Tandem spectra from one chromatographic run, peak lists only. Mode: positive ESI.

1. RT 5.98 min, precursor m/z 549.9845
144.0776 [100]
166.0901 [79]
177.1146 [54]
188.1050 [47]
191.7733 [47]
232.1389 [53]
233.0696 [40]
245.2161 [42]
276.1585 [50]
373.9237 [40]
437.1954 [52]
442.5137 [40]
471.2368 [47]
484.8167 [48]
519.5175 [49]
524.9888 [54]
525.2351 [40]
528.3184 [53]

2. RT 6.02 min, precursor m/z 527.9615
135.0273 [26]
144.0764 [47]
166.0871 [100]
180.2016 [28]
188.1035 [79]
199.1210 [31]
212.7798 [32]
330.9548 [30]
392.8884 [34]
408.4277 [35]
412.8761 [29]
413.7986 [30]
427.2374 [31]
428.8761 [27]
484.2647 [26]
490.8564 [29]
498.4918 [28]
527.9630 [66]

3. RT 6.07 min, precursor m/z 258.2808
118.9289 [49]
123.0398 [46]
140.9180 [44]
140.9605 [47]
179.9693 [48]
182.9181 [46]
182.9827 [42]
186.9234 [50]
191.9359 [47]
198.9201 [52]
200.9284 [87]
206.9274 [50]
232.9420 [43]
234.9417 [100]
236.9512 [72]
252.9525 [47]
254.9635 [44]
256.3056 [54]

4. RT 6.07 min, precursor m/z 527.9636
133.0881 [48]
144.0785 [80]
146.0961 [60]
149.0990 [51]
155.0057 [48]
161.1332 [51]
166.0921 [58]
177.1120 [100]
205.1135 [50]
221.1192 [70]
233.1358 [60]
236.9289 [46]
406.8446 [53]
412.4920 [53]
415.1559 [50]
440.8741 [62]
489.2483 [53]
490.5918 [53]

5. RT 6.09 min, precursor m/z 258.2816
155.9226 [34]
182.9369 [43]
194.9086 [50]
198.9221 [59]
199.9194 [34]
200.0010 [55]
200.9294 [95]
205.1297 [49]
212.9192 [35]
216.9380 [45]
218.9384 [46]
222.9311 [38]
234.9236 [40]
234.9460 [52]
236.9483 [100]
239.9375 [39]
248.9450 [37]
252.9548 [47]

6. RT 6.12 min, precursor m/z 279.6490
105.1112 [53]
116.9341 [43]
119.0440 [47]
136.9343 [61]
180.9451 [53]
184.0697 [50]
189.0436 [43]
194.9086 [100]
195.0753 [43]
214.9481 [47]
221.9071 [43]
228.9829 [48]
238.9028 [44]
239.9375 [55]
243.0239 [51]
252.0824 [46]
255.0041 [58]
258.0436 [43]

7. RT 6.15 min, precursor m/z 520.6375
133.0858 [33]
144.0760 [59]
166.0920 [34]
177.1104 [33]
188.1062 [100]
199.1014 [32]
219.1261 [34]
232.1348 [33]
265.1392 [41]
265.1749 [31]
407.8126 [34]
413.1968 [33]
424.4799 [33]
449.2249 [33]
451.4877 [34]
498.4963 [59]
498.6029 [33]
507.4951 [31]

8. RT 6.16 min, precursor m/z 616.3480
107.9686 [48]
124.0818 [54]
133.0893 [100]
144.0752 [66]
166.0945 [56]
178.1238 [58]
210.1140 [58]
221.1192 [67]
221.1386 [50]
265.1684 [49]
280.1556 [73]
455.1666 [59]
474.8511 [54]
494.8062 [48]
526.7596 [52]
527.9616 [46]
556.7927 [48]
577.2932 [46]

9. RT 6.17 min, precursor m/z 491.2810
133.0873 [96]
166.0911 [100]
175.0876 [52]
218.1021 [53]
254.1436 [55]
255.1440 [52]
261.1329 [48]
358.1593 [48]
378.8349 [52]
387.8788 [54]
403.0719 [48]
428.8527 [69]
435.2260 [54]
442.8320 [53]
459.9601 [52]
463.2568 [48]
474.5799 [50]
475.5800 [61]

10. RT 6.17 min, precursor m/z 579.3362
144.0776 [56]
155.1033 [70]
166.0874 [95]
177.1112 [57]
221.1162 [73]
233.7933 [48]
235.7907 [58]
254.1484 [100]
276.1593 [58]
284.1437 [56]
357.1373 [54]
368.8954 [51]
379.1061 [59]
398.6570 [72]
457.0836 [55]
483.8400 [53]
515.9944 [58]
549.4256 [54]

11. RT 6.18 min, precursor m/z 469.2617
102.0632 [34]
133.0848 [34]
166.0923 [61]
170.0887 [39]
221.1415 [39]
349.3572 [41]
358.8430 [40]
364.8662 [31]
370.8806 [38]
374.8903 [33]
388.8768 [32]
393.2159 [54]
400.8216 [34]
403.0919 [33]
405.4969 [34]
429.1771 [32]
467.2499 [43]
469.2603 [100]

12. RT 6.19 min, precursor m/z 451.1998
175.0771 [28]
214.9219 [30]
274.8886 [34]
277.0974 [58]
301.0061 [33]
313.2770 [33]
319.8655 [36]
352.1339 [30]
359.8692 [29]
367.3528 [33]
378.8542 [35]
387.1576 [58]
389.1420 [32]
399.1777 [30]
402.3371 [36]
405.1683 [100]
406.1664 [28]
423.1689 [68]

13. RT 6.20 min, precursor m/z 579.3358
124.0840 [50]
135.0805 [54]
166.0904 [100]
188.1154 [74]
232.1349 [67]
254.1459 [53]
309.2065 [59]
361.1653 [54]
429.3461 [57]
440.7864 [57]
466.8189 [51]
485.8207 [51]
497.8300 [58]
513.9440 [76]
517.2927 [55]
557.3188 [54]
577.3839 [53]
577.3986 [69]

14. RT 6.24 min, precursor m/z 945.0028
107.9706 [87]
292.0956 [53]
458.2459 [48]
537.2946 [100]
545.2584 [40]
611.2654 [55]
637.7977 [47]
730.7866 [57]
765.7014 [61]
767.4205 [56]
776.6608 [61]
792.7499 [41]
811.6609 [57]
819.1454 [56]
872.6863 [71]
890.6743 [48]
898.3705 [40]
945.0051 [55]

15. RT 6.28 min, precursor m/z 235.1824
95.0849 [43]
96.9296 [49]
100.9920 [42]
125.9331 [45]
146.9151 [60]
147.9179 [53]
150.9149 [55]
163.0182 [57]
165.9330 [44]
173.9308 [60]
180.7818 [44]
180.9183 [44]
182.9366 [100]
187.9343 [44]
200.9435 [52]
201.0522 [60]
201.9421 [59]
218.9464 [76]

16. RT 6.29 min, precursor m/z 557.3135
109.0778 [87]
166.0945 [77]
188.1035 [74]
201.1087 [92]
221.7856 [87]
232.1378 [77]
276.1494 [75]
453.4825 [97]
457.8114 [100]
491.7916 [71]
498.5096 [85]
518.5064 [85]
518.9688 [72]
522.7932 [86]
531.7988 [80]
555.0706 [71]
555.3613 [74]
557.3057 [87]

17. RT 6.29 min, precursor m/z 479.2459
144.0776 [18]
166.0899 [17]
177.1106 [17]
185.0128 [19]
219.1748 [29]
240.1132 [22]
242.2969 [20]
261.1972 [29]
287.1508 [16]
358.9185 [16]
360.3829 [19]
364.9460 [24]
368.9031 [16]
386.8409 [16]
392.9870 [19]
399.2175 [17]
423.1746 [19]
479.2464 [100]

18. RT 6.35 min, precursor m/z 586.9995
133.0864 [57]
144.0776 [100]
153.0889 [65]
160.0840 [62]
166.0922 [55]
173.0683 [46]
177.1079 [55]
188.1062 [52]
242.2830 [45]
254.1499 [53]
467.1372 [48]
482.3134 [55]
483.1399 [52]
484.8255 [47]
506.4683 [54]
518.3433 [46]
518.7784 [46]
542.9698 [52]

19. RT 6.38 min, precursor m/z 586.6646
122.0682 [72]
131.0607 [43]
166.0875 [100]
177.1185 [42]
188.1096 [47]
311.1202 [38]
325.1694 [37]
390.8437 [61]
419.2453 [39]
427.2168 [43]
437.1920 [38]
467.9893 [60]
493.2800 [58]
496.7958 [39]
504.8125 [40]
523.9269 [44]
558.8797 [45]
586.6733 [46]

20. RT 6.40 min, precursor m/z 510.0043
117.0891 [58]
146.0961 [74]
177.1132 [58]
184.0800 [100]
192.1014 [49]
235.7968 [59]
254.1373 [68]
372.8796 [54]
388.8929 [62]
407.8488 [59]
416.3002 [55]
418.8583 [53]
422.1476 [48]
431.9811 [56]
450.2082 [53]
483.9363 [57]
485.4129 [69]
493.8946 [71]

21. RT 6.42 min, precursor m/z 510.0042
166.0857 [76]
177.1127 [93]
221.1242 [100]
243.9431 [78]
295.1341 [68]
354.8889 [70]
356.9192 [67]
370.8835 [68]
372.8969 [68]
381.3880 [67]
393.8831 [69]
435.9071 [92]
447.1772 [84]
449.2417 [77]
451.8524 [67]
464.0196 [64]
466.8275 [69]
476.8177 [97]

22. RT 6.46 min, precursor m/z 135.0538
106.0642 [23]
115.9664 [30]
116.9374 [26]
117.0805 [33]
118.8508 [5]
120.0812 [31]
120.9384 [27]
121.0889 [100]
124.9835 [7]

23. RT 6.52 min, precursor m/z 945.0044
382.8936 [42]
623.7675 [38]
734.2393 [53]
736.7437 [37]
777.7094 [60]
779.2308 [59]
791.6968 [36]
798.7682 [35]
799.7584 [36]
803.7086 [35]
805.7354 [74]
806.6395 [51]
807.1709 [71]
818.1716 [48]
841.6719 [37]
846.8242 [35]
929.2198 [51]
945.0002 [100]

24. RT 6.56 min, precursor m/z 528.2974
124.0843 [74]
131.0584 [72]
133.0926 [95]
210.1174 [74]
233.1273 [69]
254.1436 [72]
298.1574 [64]
332.8801 [63]
393.8515 [64]
417.8243 [94]
424.1905 [100]
437.8081 [69]
449.8156 [69]
452.0004 [67]
458.7999 [97]
464.0282 [75]
498.9407 [73]
507.9788 [65]

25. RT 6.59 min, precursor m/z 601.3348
102.0668 [90]
151.0323 [69]
166.0868 [77]
210.1174 [76]
219.7983 [82]
235.1891 [73]
403.0919 [77]
422.7571 [82]
424.0225 [72]
444.8487 [69]
461.1816 [71]
467.2023 [88]
471.1720 [83]
498.2155 [82]
522.4793 [78]
537.7698 [76]
541.0238 [100]
545.3607 [78]

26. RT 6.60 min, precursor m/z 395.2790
179.0014 [35]
195.1087 [30]
198.9217 [31]
213.0470 [34]
222.9073 [35]
247.8785 [30]
254.8770 [33]
262.9176 [39]
270.8996 [32]
300.8818 [39]
304.1911 [34]
338.8690 [33]
344.3830 [36]
350.8765 [30]
355.8972 [32]
369.8632 [34]
393.2062 [38]
395.2793 [100]

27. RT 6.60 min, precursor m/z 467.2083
177.1185 [20]
181.9504 [22]
198.9670 [37]
240.1157 [22]
242.9565 [100]
243.9525 [26]
256.8904 [20]
264.9610 [21]
310.9264 [25]
311.0932 [42]
355.0815 [58]
356.0851 [73]
366.8723 [23]
367.1506 [20]
370.8804 [30]
372.8763 [20]
413.4788 [20]
467.2073 [50]

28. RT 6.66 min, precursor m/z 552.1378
133.0863 [39]
188.1062 [37]
254.0357 [20]
262.9240 [19]
275.1581 [30]
315.0642 [21]
333.0835 [24]
378.9550 [25]
415.2046 [25]
435.1969 [21]
451.9835 [22]
493.2181 [20]
511.1131 [100]
512.1133 [31]
513.1185 [54]
522.2473 [26]
529.1218 [26]
531.1032 [19]

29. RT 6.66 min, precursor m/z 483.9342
142.0305 [18]
315.1667 [16]
337.8952 [19]
341.3052 [100]
342.3051 [28]
345.3439 [15]
350.0233 [20]
368.9044 [18]
371.8830 [16]
375.2024 [17]
377.0590 [15]
391.8162 [17]
423.8913 [16]
427.0358 [23]
439.5087 [17]
481.2912 [16]
482.2610 [17]
483.9298 [48]

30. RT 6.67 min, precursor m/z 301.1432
110.0694 [44]
118.9224 [50]
125.9867 [53]
137.0072 [51]
164.9705 [52]
183.9207 [49]
186.9860 [47]
194.9080 [100]
206.9246 [49]
208.9018 [48]
216.1812 [50]
217.0541 [46]
218.8934 [46]
234.9358 [47]
236.8646 [52]
236.9224 [51]
266.9108 [46]
269.9181 [53]

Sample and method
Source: Homo sapiens
Instrument: maXis
Study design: Mucus samples from cystic fibrosis patients (paired lung and sinus), non-CF sinusitis patients and healthy controls were profiled by LC-MS/MS. The design allows comparing sample site (lung vs sinus) within patients.
Preparation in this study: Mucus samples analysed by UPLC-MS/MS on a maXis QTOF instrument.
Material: sinus mucus
Dataset: CF sinusitis samples
